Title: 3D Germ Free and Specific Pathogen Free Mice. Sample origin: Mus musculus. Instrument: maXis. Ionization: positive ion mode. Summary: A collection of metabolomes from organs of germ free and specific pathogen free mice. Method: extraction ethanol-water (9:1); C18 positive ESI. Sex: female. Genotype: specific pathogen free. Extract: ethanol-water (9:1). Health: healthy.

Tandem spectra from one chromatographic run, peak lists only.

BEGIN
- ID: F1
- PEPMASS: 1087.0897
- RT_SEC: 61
mass,height
56.9438,10
120.0831,12
149.0594,10
166.0860,28
167.0866,10
204.0394,8
210.0533,8
232.1463,10
260.0479,8
476.2864,8
543.0449,8
734.4186,9
789.7737,9
803.3844,7
922.0126,100
922.9179,11
923.0098,25
923.1414,9
924.0355,11
924.1503,8
927.3517,9
1022.9594,10
END

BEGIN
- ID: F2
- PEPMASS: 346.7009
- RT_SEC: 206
mass,height
84.0793,15
86.0947,20
120.0799,39
142.1197,23
147.1074,40
162.0899,26
179.9439,18
186.9246,18
187.0823,16
187.1442,100
191.0221,15
199.1045,23
201.1183,21
207.1130,39
217.2617,14
231.0847,16
233.1486,20
241.0130,15
267.1255,15
277.1298,15
317.1038,15
322.1835,18
END

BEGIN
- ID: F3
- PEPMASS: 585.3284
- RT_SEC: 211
mass,height
104.0560,17
129.1005,45
187.1064,19
202.0831,22
214.1174,19
229.1532,30
230.0762,100
230.1467,29
270.1804,16
299.1725,20
300.1876,53
343.1637,33
343.2349,17
345.2056,17
357.1752,18
360.1824,30
428.2835,17
454.2028,17
471.2143,30
511.2802,17
529.3390,21
576.8527,17
END

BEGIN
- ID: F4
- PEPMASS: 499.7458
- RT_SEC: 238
mass,height
84.0847,16
86.0976,26
129.1073,15
136.0754,48
140.0387,15
159.0901,19
171.1135,16
183.1151,15
201.1230,100
217.0757,21
219.0821,16
229.1239,25
229.1519,55
271.1398,15
271.1835,15
276.1313,15
278.1549,22
279.0979,29
330.1570,18
334.1953,15
380.1457,29
493.2334,19
END

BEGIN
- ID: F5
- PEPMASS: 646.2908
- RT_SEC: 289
mass,height
90.9458,18
136.0752,27
185.1245,17
200.1425,24
202.1006,14
243.0882,16
243.1378,16
244.1090,15
276.1281,17
299.1463,15
330.1631,15
337.2574,21
365.6874,17
413.3517,15
454.0846,14
513.2362,15
542.8235,15
550.2356,18
554.2471,100
555.2455,28
572.2583,49
586.3449,17
END

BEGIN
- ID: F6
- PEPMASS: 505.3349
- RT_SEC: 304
mass,height
86.0985,14
130.0835,13
142.1212,13
187.1449,15
191.0703,14
248.9122,14
270.1328,17
275.1150,19
283.2322,14
288.8635,15
292.8434,16
298.7854,14
305.6692,13
318.1242,15
344.9793,14
384.3210,14
389.2233,14
402.9067,20
426.2829,19
429.3172,14
437.6607,15
505.3337,100
END

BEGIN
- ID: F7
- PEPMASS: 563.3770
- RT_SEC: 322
mass,height
96.0485,16
131.0693,13
140.0716,16
164.9353,11
184.0872,11
216.9834,17
242.2768,13
244.1958,11
262.1295,14
288.0901,10
310.1162,10
332.2720,11
338.1716,13
340.2805,11
343.8945,10
359.1932,11
394.0381,10
401.1448,10
431.3334,11
548.1577,14
561.2947,11
563.3769,100
END

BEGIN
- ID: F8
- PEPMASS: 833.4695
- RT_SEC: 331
mass,height
104.0621,12
173.1169,13
218.1210,13
245.1069,12
300.1854,14
355.2616,49
356.2649,15
373.2734,67
374.2758,17
391.2819,18
409.1953,13
426.3208,100
427.3264,35
429.2607,59
431.2733,26
614.3534,12
658.8182,12
698.9170,13
768.4027,12
800.5692,18
817.5760,33
818.5773,25
END

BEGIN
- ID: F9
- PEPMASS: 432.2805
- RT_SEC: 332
mass,height
88.0815,7
93.8655,7
95.0808,7
110.0676,7
123.1170,7
125.0923,8
131.0830,9
145.0988,7
145.8324,7
158.0970,7
176.1193,7
197.1323,7
200.1891,9
227.1791,7
338.3325,8
352.1865,7
355.2595,11
356.2645,7
365.7632,8
411.1761,7
429.2646,8
432.2800,100
END

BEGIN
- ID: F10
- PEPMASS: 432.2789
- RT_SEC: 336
mass,height
109.1000,15
159.0834,23
173.1300,17
181.9655,16
193.1090,18
216.0387,15
254.9478,20
257.2509,17
291.2027,16
295.1979,20
308.7910,23
313.2080,16
330.2172,22
356.2667,22
359.2649,24
363.2320,18
365.1629,17
412.2168,17
414.0228,17
419.1999,15
429.3336,15
432.2774,100
END

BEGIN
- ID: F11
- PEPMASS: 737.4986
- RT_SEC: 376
mass,height
117.0939,12
118.0918,9
149.0158,11
287.1595,11
312.2024,9
319.2169,10
320.3046,9
329.0764,11
353.1942,9
360.0752,12
386.8891,10
407.2993,11
437.1934,26
453.1696,9
470.9096,10
493.0250,12
534.6978,11
551.1680,11
579.2612,10
620.8788,11
676.1865,11
737.5018,100
END

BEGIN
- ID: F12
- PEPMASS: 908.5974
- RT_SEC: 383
mass,height
104.1073,5
105.1092,5
145.0966,5
217.1418,5
235.0971,6
321.1738,7
322.8610,4
358.2804,5
415.3254,4
416.2973,7
429.0580,5
441.1696,4
457.2392,9
458.2434,9
479.1247,4
496.2222,5
514.2999,5
516.3068,100
517.3102,40
518.3108,11
558.3699,4
750.4362,4
END

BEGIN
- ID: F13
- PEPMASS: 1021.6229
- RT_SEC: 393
mass,height
104.1053,6
184.0721,65
198.0684,7
482.3215,8
483.2455,9
500.2672,6
504.2998,6
520.3478,9
521.3419,10
522.2581,6
524.2646,6
527.3322,7
542.3246,29
543.3245,8
544.2919,7
544.3381,100
544.4006,7
544.4247,7
545.3431,38
546.3470,15
548.2805,7
566.3180,10
END

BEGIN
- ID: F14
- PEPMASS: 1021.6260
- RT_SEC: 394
mass,height
104.1080,7
184.0739,25
185.0705,8
389.1882,5
504.3318,5
505.2473,5
520.2585,5
520.3392,100
521.3438,31
524.2792,6
524.3199,5
526.2934,8
542.3284,25
543.3229,11
544.2928,6
544.3390,43
544.4691,6
544.9516,7
545.3444,14
546.2579,7
546.3368,7
548.2769,6
END

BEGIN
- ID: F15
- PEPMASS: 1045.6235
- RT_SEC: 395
mass,height
104.1067,11
184.0737,11
483.2448,3
502.3274,3
520.3386,100
520.4089,5
521.3398,50
522.3463,14
542.3206,29
543.3241,10
544.3388,10
545.3423,12
546.3513,4
568.3376,4
569.3514,4
1040.6653,5
1041.6819,6
END

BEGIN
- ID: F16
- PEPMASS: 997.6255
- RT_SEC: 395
mass,height
104.1067,12
184.0712,8
255.8627,4
258.0997,4
335.1299,4
356.1895,3
361.2684,4
483.2464,5
502.1731,3
502.2889,8
502.3216,6
520.2582,3
520.3393,100
520.4421,3
521.3427,38
522.3378,10
524.2443,4
528.4469,4
531.3022,4
542.3246,5
543.3231,6
558.3036,3
END

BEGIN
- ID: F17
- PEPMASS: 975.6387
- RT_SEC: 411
mass,height
104.1067,10
184.0734,13
478.3341,4
496.3391,100
496.4132,5
497.3432,11
518.3180,3
END

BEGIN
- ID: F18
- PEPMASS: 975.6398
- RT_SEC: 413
mass,height
104.1080,10
184.0728,12
225.1075,9
263.1120,7
313.2677,7
359.1782,8
405.1081,10
413.2747,8
478.3380,9
484.2415,8
491.9445,7
496.3394,100
496.4021,12
497.3374,18
518.3184,20
518.4052,7
519.3206,22
522.3476,11
523.3479,7
523.3801,8
544.3357,16
568.2816,8
END

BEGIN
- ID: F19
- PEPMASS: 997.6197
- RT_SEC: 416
mass,height
104.1056,31
104.1249,18
184.0706,33
203.1275,12
313.2604,13
339.2939,18
480.3033,26
496.3395,18
502.2953,17
518.3218,79
518.3937,18
519.3233,22
521.3253,13
522.3555,100
523.3578,31
523.4152,18
529.3012,13
544.3314,12
632.2532,12
671.4391,12
936.4833,15
936.5250,13
END

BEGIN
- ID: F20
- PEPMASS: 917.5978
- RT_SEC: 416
mass,height
216.0593,6
266.2829,7
285.2997,6
308.2941,4
339.2880,40
340.2904,10
341.3014,4
419.2502,7
420.2915,8
421.2966,6
438.2960,74
439.3006,14
462.2943,32
463.2959,8
480.3079,100
480.4193,4
481.3107,31
482.2634,5
482.3113,5
482.3618,7
522.3527,4
544.3341,4
END

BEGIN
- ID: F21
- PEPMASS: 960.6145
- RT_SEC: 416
mass,height
104.1075,7
184.0715,16
308.2990,3
339.2886,28
340.2933,5
438.3008,9
459.2391,4
462.2969,20
480.3086,100
481.3119,13
481.3692,3
482.2668,4
482.3138,6
482.3555,7
483.3643,5
504.3433,4
518.3307,4
522.3538,98
523.3580,43
524.2688,7
524.3080,4
524.3585,9
END

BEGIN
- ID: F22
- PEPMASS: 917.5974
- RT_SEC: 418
mass,height
104.1064,13
117.0895,5
216.0649,6
258.1379,5
259.7469,6
339.2881,40
340.2950,5
419.2504,6
438.2983,64
439.3013,23
462.2978,34
463.2969,8
464.3046,5
474.7135,5
480.3075,100
481.3097,24
482.3142,6
482.3564,24
483.3697,6
485.2593,6
522.3513,10
544.3366,14
END

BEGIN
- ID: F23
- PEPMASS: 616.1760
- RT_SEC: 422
mass,height
93.0660,14
111.0771,18
140.0692,15
213.1645,17
242.0850,17
313.2677,29
319.2283,14
321.2446,15
342.1714,14
377.0217,18
449.1839,13
486.2689,14
493.1752,16
502.3288,20
505.3450,13
507.4027,15
539.8077,17
545.0577,14
557.1639,39
559.2478,15
561.1721,14
616.1776,100
END

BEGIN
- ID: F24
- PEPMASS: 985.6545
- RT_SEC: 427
mass,height
104.1057,52
184.0717,14
270.0086,19
319.0503,16
397.3836,19
471.2812,15
484.2112,18
486.2919,18
487.3965,16
502.4183,14
508.3005,14
508.3742,14
509.3906,14
510.3433,18
518.3224,26
518.3951,13
522.3583,100
522.4597,19
523.3615,29
524.2742,24
530.6702,17
923.4692,14
END

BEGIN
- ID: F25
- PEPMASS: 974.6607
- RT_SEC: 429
mass,height
104.1076,16
229.1488,12
248.0879,14
317.2384,18
334.1262,15
466.0438,14
492.3502,13
506.3481,19
506.3824,15
508.3736,22
509.2628,13
510.3539,100
511.3628,25
512.2637,13
512.3655,17
532.3337,14
533.2558,14
533.3398,16
548.3625,13
570.3588,30
702.3423,13
828.9456,13
END

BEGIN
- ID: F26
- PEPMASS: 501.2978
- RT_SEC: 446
mass,height
70.9396,3
127.1507,3
145.9991,5
195.0029,3
275.3460,3
341.3058,13
443.2550,8
444.2575,4
461.2646,100
461.3594,4
462.2655,16
477.2214,4
END

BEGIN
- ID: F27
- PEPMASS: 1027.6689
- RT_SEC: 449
mass,height
104.1052,6
184.0574,6
187.1446,5
245.8197,6
341.2966,9
342.3918,7
477.2805,6
487.2839,17
487.3649,5
497.3508,9
510.3618,5
524.3722,25
525.3723,9
527.3729,5
546.3508,100
546.4187,18
546.6780,6
547.3514,54
548.3536,16
548.4363,6
549.3579,12
550.5705,7
END

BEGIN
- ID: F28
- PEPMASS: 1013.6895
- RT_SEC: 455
mass,height
104.0521,11
104.1048,11
105.1071,12
159.9999,10
230.7678,12
255.1194,10
279.1623,11
352.0712,14
387.7542,13
463.4473,13
501.8750,11
504.5594,13
510.2820,13
524.3732,11
525.3690,12
546.3502,100
547.3567,38
548.2653,12
548.3220,12
550.3793,18
572.3743,15
838.5834,11
END

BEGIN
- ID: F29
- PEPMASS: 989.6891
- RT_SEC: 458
mass,height
103.0689,10
104.1079,7
297.1248,7
337.2988,7
339.1706,11
366.1324,7
386.1041,7
488.3141,10
489.3152,13
506.3732,8
524.3719,100
524.4566,9
524.5019,7
525.3719,31
526.3095,9
526.3787,7
546.3428,11
572.7595,9
600.1583,8
726.5546,7
793.5283,7
930.5142,9
END

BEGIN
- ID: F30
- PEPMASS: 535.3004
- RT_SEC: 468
mass,height
104.1076,20
104.1231,8
124.9989,14
143.0137,7
161.0199,7
176.9917,20
184.0734,100
187.1015,7
195.0043,14
240.1068,9
249.1508,8
258.1127,7
319.2245,8
341.3027,26
355.3170,17
377.3311,8
405.1646,7
475.2687,11
531.3827,9
532.3890,20
533.3849,7
535.3013,11
END

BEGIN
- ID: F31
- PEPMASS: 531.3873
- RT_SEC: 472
mass,height
107.9651,12
143.0133,10
149.0912,8
160.9870,7
171.0049,10
176.0719,9
181.0256,9
184.0739,12
195.0011,10
215.0407,7
258.0487,11
289.0561,8
304.9989,7
320.7711,7
360.9966,8
366.2845,8
381.2020,7
411.3819,8
480.1736,8
487.2867,8
522.2598,10
531.3831,100
END

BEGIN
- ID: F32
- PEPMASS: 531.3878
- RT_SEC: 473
mass,height
136.0475,11
179.0013,10
187.0825,13
194.9977,10
209.0634,10
229.9653,9
254.1963,10
263.1800,10
287.8510,9
289.0495,13
298.2601,10
334.9664,11
343.2354,10
372.2781,9
413.2159,13
415.0835,9
434.2659,9
461.2529,10
474.3546,11
486.2563,10
488.2748,10
531.3842,100
END

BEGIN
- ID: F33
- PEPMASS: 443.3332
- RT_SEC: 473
mass,height
81.0704,12
95.0886,8
101.0647,15
110.0760,12
127.0857,9
128.1051,9
137.0905,8
140.0576,10
142.9566,14
145.0702,7
152.9436,9
164.9279,11
179.0173,13
219.1147,9
299.1740,11
308.3722,11
313.2786,7
315.1743,8
386.3073,9
398.2640,10
427.2523,8
443.3355,100
END

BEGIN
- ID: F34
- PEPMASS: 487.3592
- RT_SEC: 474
mass,height
162.0507,8
165.0913,7
202.0300,7
204.9877,6
240.8527,6
242.2894,11
245.1475,10
272.9597,7
277.1069,11
293.2008,9
317.6743,11
373.1943,9
396.3502,7
403.1663,6
419.1717,9
427.2174,8
428.2101,7
428.9344,8
444.3986,6
477.7462,9
485.3449,7
487.3592,100
END

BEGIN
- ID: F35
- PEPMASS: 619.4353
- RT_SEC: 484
mass,height
105.9137,14
121.1072,10
132.9927,9
173.0282,12
307.1866,9
311.2624,9
343.2207,14
358.1321,10
363.8160,9
369.1512,9
393.1513,8
399.2525,10
410.2581,9
441.0819,12
495.1291,9
515.3057,10
525.7593,9
556.6943,12
571.1813,8
616.3512,9
617.1718,16
619.4354,100
END

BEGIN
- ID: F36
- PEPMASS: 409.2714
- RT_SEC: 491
mass,height
83.0856,13
94.9898,11
112.9996,100
119.0835,12
121.0219,6
123.0466,14
124.0829,11
134.0976,10
136.9323,6
137.0603,16
149.0204,16
159.1186,10
165.0632,8
169.0261,32
171.0363,9
227.0895,8
228.1782,7
279.2687,10
347.0688,6
347.2095,9
371.1629,10
393.3405,10
END

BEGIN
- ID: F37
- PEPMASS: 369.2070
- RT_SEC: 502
mass,height
109.1000,13
113.0954,10
119.1506,12
123.1126,10
126.9579,13
134.9413,11
161.1308,11
165.1091,13
169.0195,13
205.1243,13
226.8258,12
247.2027,13
251.1092,12
265.1216,10
268.2649,11
271.1694,13
276.7826,14
297.1932,12
324.3251,100
325.3297,31
326.3318,24
367.1980,11
END

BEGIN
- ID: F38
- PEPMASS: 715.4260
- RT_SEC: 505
mass,height
104.1067,14
117.0938,14
184.0718,24
185.0703,16
189.0341,11
201.1070,12
221.1436,12
228.1059,12
285.1086,12
294.1135,11
369.2063,100
369.2730,14
370.2108,41
372.7381,15
373.2640,12
379.3063,12
382.2932,22
385.1737,14
389.2702,12
391.1877,22
392.1896,18
455.2839,11
END

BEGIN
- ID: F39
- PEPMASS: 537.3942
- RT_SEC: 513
mass,height
86.0948,6
89.0675,5
104.1043,13
105.1083,5
123.0774,5
128.0736,7
130.0926,6
176.0666,6
177.1113,5
184.0736,24
185.0758,10
187.0770,6
213.1472,6
236.1405,7
256.2604,9
274.1104,6
282.2803,9
283.2806,6
389.1214,6
422.9078,8
494.2224,5
537.3937,100
END

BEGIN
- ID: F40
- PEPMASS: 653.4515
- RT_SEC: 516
mass,height
66.0266,13
140.0685,31
147.1123,10
172.0410,11
206.8589,12
259.1739,12
285.2732,11
289.8778,11
321.1236,11
321.2412,17
323.1465,17
325.0754,11
327.2269,19
343.2020,11
347.2129,10
349.2101,100
350.2159,41
353.2601,16
379.2484,12
385.1787,12
453.2800,11
516.4114,11
END

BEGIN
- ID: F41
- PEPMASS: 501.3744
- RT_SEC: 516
mass,height
97.0995,13
121.1049,13
125.0012,9
184.0718,18
185.0758,9
256.2667,11
264.2636,12
265.2737,10
303.1478,9
320.2301,11
343.2867,9
353.3178,11
361.2269,9
371.9825,10
398.3351,9
405.2963,9
419.1104,11
437.9893,10
457.2712,18
463.0063,10
481.3154,11
501.3754,100
END

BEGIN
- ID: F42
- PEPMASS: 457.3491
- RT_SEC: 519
mass,height
104.1048,10
111.0835,14
125.0991,14
153.1649,10
181.0336,15
182.7951,10
187.0118,11
189.1628,10
215.0437,11
227.2123,11
281.1086,10
355.2038,13
406.4459,13
413.3034,10
421.2989,16
429.4615,10
437.6817,13
441.2614,15
454.2881,11
455.1698,10
455.3310,19
457.3485,100
END

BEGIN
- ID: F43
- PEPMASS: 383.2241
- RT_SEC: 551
mass,height
94.9550,13
97.0997,23
109.0973,14
123.0775,12
135.1171,12
137.1441,14
143.0186,15
144.0116,12
150.9784,15
154.0125,14
176.0114,13
187.0092,19
189.0016,16
205.1872,13
225.1019,23
227.1735,13
234.0347,12
237.1162,13
279.2589,13
324.3227,24
338.3477,12
383.2224,100
END

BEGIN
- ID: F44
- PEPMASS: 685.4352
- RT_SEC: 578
mass,height
116.0702,18
133.1073,12
163.1431,9
174.0756,10
178.0823,9
184.0729,23
186.0805,13
205.0930,14
216.1616,12
254.1392,11
261.1812,11
263.1345,18
282.0526,9
340.7760,10
343.8174,10
395.7291,9
425.3126,24
431.3173,10
543.4722,9
554.7587,9
608.5145,10
685.4328,100
END

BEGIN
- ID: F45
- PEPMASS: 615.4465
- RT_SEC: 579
mass,height
133.0989,11
135.0938,9
146.9148,9
181.0818,11
190.9083,12
229.1340,10
263.1252,10
291.8511,8
293.1804,9
312.8354,10
316.3611,10
359.1747,11
375.2910,12
391.2654,9
394.3581,10
394.9702,9
490.4646,9
567.4200,9
571.0196,11
601.4105,9
612.3936,9
615.4447,100
END

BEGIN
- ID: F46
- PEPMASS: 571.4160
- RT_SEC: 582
mass,height
109.1166,17
111.0814,14
123.1192,16
125.0923,13
144.0686,12
177.1100,14
208.9684,15
252.9394,15
273.9885,15
284.8133,13
295.1713,13
302.6703,15
303.1719,12
306.1489,17
348.1692,14
368.3263,13
429.2800,15
435.1607,13
439.3334,12
568.4516,17
568.5677,13
571.4144,100
END

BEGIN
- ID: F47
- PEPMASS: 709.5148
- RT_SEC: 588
mass,height
131.0307,15
184.0741,100
186.0811,12
245.0665,13
254.9129,12
325.1687,13
347.0315,11
363.4101,12
373.2190,12
377.2960,16
447.0213,13
495.2679,21
496.2653,14
529.7043,11
551.3300,27
552.3261,21
607.3929,58
608.3915,30
663.4542,59
664.4684,47
665.2578,13
665.4461,13
END

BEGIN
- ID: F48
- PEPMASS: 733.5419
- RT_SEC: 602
mass,height
63.0864,16
125.0057,11
125.1035,11
133.0889,11
179.1422,10
184.0732,69
252.9806,10
287.8238,10
302.8156,9
325.1758,10
372.2126,11
411.0070,11
421.2334,13
437.2450,10
494.3461,10
527.7618,11
534.0688,12
564.4075,10
607.3870,10
687.4349,10
689.4435,11
733.5430,100
END

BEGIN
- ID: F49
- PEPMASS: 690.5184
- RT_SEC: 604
mass,height
101.0567,7
117.0894,8
150.0760,8
167.0793,7
179.1903,9
184.0744,14
184.8934,8
203.1270,7
230.9853,8
257.2480,7
264.2486,8
291.8444,7
321.1738,8
372.1593,7
408.2635,8
521.0615,7
612.3898,9
686.4406,22
687.4406,100
688.4361,25
688.5669,7
690.5199,25
END

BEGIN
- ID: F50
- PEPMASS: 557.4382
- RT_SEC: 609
mass,height
87.0418,10
98.0225,7
133.0913,11
151.0712,10
156.0792,12
158.0723,7
172.0830,10
190.9002,6
200.8622,7
203.1081,7
216.0507,9
276.9086,8
320.2163,8
343.1472,6
384.3877,9
392.2139,7
429.2930,8
489.9853,6
529.0144,8
554.2629,7
554.3706,7
557.4360,100
END

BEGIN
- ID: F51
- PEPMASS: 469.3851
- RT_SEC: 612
mass,height
87.0437,8
100.9529,5
116.0510,7
125.8652,8
169.0197,5
217.2444,5
232.9078,6
235.0972,5
244.8521,8
282.1296,6
305.1797,6
310.8698,5
334.9848,6
337.3027,8
351.2178,6
356.9332,6
392.2218,5
397.1344,6
459.4423,5
466.5253,6
467.0492,4
469.3874,100
END

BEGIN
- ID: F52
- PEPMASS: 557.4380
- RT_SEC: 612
mass,height
87.0425,13
128.0647,11
143.0875,9
158.9633,14
184.8895,9
265.1704,9
266.2786,8
275.2439,8
284.8209,10
287.0187,8
308.2956,14
353.1502,10
357.1473,10
425.0407,9
478.9595,10
487.3794,10
514.4534,9
555.3539,9
555.3867,9
555.4184,9
555.4512,10
557.4345,100
END

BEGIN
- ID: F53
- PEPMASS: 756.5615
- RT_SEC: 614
mass,height
80.9435,7
101.0588,7
115.0744,7
115.1086,8
153.1576,7
184.0695,7
184.1065,6
190.8948,8
204.1350,7
226.9489,6
263.1641,9
284.8105,7
300.0861,7
300.6752,7
308.2015,7
333.2699,6
346.3621,7
364.1689,8
421.2503,7
468.9975,7
538.5072,6
756.5602,100
END

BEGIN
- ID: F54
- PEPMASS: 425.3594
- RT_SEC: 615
mass,height
90.9744,11
131.0104,7
135.1194,8
136.0777,11
142.0835,11
142.1285,9
184.8868,11
201.0736,10
203.0487,9
213.1214,10
252.1849,10
265.1737,10
310.8104,9
322.3471,8
365.1370,8
385.1950,9
389.1611,7
409.4696,8
410.3993,8
423.1333,9
423.2069,12
425.3598,100
END

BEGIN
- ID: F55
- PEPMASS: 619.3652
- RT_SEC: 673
mass,height
90.9780,17
131.0556,19
148.0444,17
203.0341,19
214.8336,19
215.1425,23
218.9232,17
264.2611,26
307.2976,15
332.2067,16
340.2217,16
398.9580,16
423.6558,18
457.2667,17
496.5491,22
560.3577,23
561.3086,17
561.4593,18
617.4037,16
617.4607,20
617.6785,18
619.3651,100
END

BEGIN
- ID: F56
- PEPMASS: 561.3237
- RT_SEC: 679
mass,height
87.1010,14
121.1005,12
184.8905,12
195.1001,12
237.1066,12
244.9232,12
251.0429,11
288.9511,13
298.0229,12
305.1896,16
309.3177,13
323.1714,13
363.2773,12
378.9888,12
439.2838,15
456.9862,14
480.7135,13
495.3009,12
515.3090,15
559.3760,67
559.5151,86
561.3239,100
END

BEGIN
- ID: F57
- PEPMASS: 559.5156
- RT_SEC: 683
mass,height
80.9453,12
88.0482,15
162.0560,14
190.9004,12
218.9562,17
223.8810,14
242.8440,15
243.8674,12
244.0443,15
275.1420,12
275.2409,13
280.2632,14
371.2362,12
385.1875,13
418.0784,15
499.4474,13
516.3272,16
530.4287,13
539.3614,17
547.1172,14
557.5397,17
559.5162,100
END

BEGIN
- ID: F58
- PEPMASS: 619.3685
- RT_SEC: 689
mass,height
90.9727,13
139.1116,11
150.9813,11
161.0205,13
162.0513,14
192.0423,15
199.1339,11
210.8933,12
216.0981,18
314.9990,11
321.2105,13
334.8076,11
437.2094,15
483.2927,11
525.7018,12
526.1304,12
573.3522,12
615.5659,18
616.5798,16
617.1727,11
617.4528,15
619.3669,100
END

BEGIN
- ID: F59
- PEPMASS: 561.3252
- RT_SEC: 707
mass,height
118.9920,13
135.0773,11
163.0614,14
184.8861,27
208.8904,13
216.9185,20
264.2703,16
273.9648,12
284.8529,11
337.1007,12
354.1507,14
371.1553,13
418.9629,11
457.2751,17
499.8849,13
515.3228,20
516.3190,20
558.3868,13
559.3817,46
559.4388,12
559.5132,69
561.3206,100
END

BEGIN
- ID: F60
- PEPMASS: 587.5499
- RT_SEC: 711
mass,height
78.9141,13
147.0093,19
154.0598,19
199.9707,18
206.1285,13
213.0088,14
216.9276,13
280.9930,14
313.1742,21
326.9540,15
385.1804,14
396.8386,18
401.2502,14
424.8207,13
442.3200,14
450.4635,14
457.2859,14
519.4582,13
531.4007,14
585.3489,15
585.4620,14
587.5480,100
END

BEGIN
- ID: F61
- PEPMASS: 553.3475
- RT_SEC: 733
mass,height
90.9782,13
133.0819,25
162.0534,13
163.0012,17
187.0690,14
203.1337,12
216.9172,22
216.9750,13
252.8861,14
261.0658,13
288.1245,14
293.1671,14
302.8195,13
316.2130,15
359.1487,13
383.1183,12
383.9008,13
386.1748,13
482.2368,14
550.6253,100
551.6289,51
553.3469,15
END

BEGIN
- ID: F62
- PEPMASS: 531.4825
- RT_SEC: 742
mass,height
90.9778,14
115.9606,15
135.0080,18
158.9677,11
160.0397,11
176.0635,14
191.9336,11
198.8745,13
198.9082,13
214.9643,15
238.0897,11
247.0865,11
280.9978,15
325.1750,13
327.1819,12
336.7942,12
358.1572,12
379.7959,12
424.8056,13
430.7052,17
474.2969,12
531.4834,100
END

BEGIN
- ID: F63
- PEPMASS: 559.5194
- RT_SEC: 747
mass,height
140.0440,15
140.9724,21
162.9991,15
176.0647,18
216.9142,24
226.9520,17
241.9934,15
324.9013,15
352.9646,19
355.1902,16
365.9437,18
391.3141,18
434.0480,24
467.6910,22
478.9959,18
499.1864,16
513.4816,15
515.3167,30
520.2379,18
530.0453,15
555.3182,20
559.5173,100
END
